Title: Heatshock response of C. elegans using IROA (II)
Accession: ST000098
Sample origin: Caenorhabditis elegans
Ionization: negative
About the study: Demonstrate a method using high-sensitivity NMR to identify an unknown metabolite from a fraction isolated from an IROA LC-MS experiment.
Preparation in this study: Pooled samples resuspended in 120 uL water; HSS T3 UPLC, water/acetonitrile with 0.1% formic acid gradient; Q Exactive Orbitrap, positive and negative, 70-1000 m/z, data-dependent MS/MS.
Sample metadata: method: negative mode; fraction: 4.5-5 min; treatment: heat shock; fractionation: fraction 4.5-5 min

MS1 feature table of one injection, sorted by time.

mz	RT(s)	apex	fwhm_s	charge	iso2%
182.043	65	6.0e5	4	-	-
75.009	65	3.9e5	8	-	-
209.066	65	3.2e5	6	1	-
533.104	65	2.9e5	6	-	-
164.074	65	2.8e5	4	-	-
142.996	65	2.4e5	5	-	-
187.060	65	2.3e5	5	-	-
234.068	65	2.3e5	5	-	-
299.097	65	2.3e5	9	-	-
256.050	65	2.2e5	5	-	-
244.013	65	2.2e5	4	-	-
534.107	65	2.1e5	6	1	-
228.048	65	2.1e5	5	-	-
250.030	65	1.9e5	5	-	-
183.046	65	1.9e5	4	-	-
191.056	65	1.6e5	5	-	-
204.966	65	1.4e5	5	-	-
546.147	65	1.2e5	6	-	-
547.151	65	1.1e5	4	-	-
318.020	65	1.1e5	5	-	-
215.086	65	1.1e5	5	-	-
308.128	65	1.1e5	7	-	-
545.144	65	1.0e5	6	-	-
312.000	65	1.0e5	5	-	-
307.124	65	9.3e4	7	-	-
159.077	65	8.3e4	6	-	-
142.050	65	8.0e4	7	-	-
214.083	65	7.3e4	5	-	-
306.121	65	5.8e4	7	-	-
305.117	65	5.6e4	7	-	-
178.843	65	5.3e4	10	-	-
149.045	65	4.9e4	12	-	-
556.089	65	4.9e4	5	-	-
257.075	67	4.3e5	5	-	-
132.012	67	4.0e5	7	-	-
135.022	67	3.7e5	5	-	-
194.104	67	3.3e5	5	-	-
191.094	67	3.1e5	5	-	-
264.098	67	2.5e5	5	-	-
199.999	67	2.4e5	5	-	-
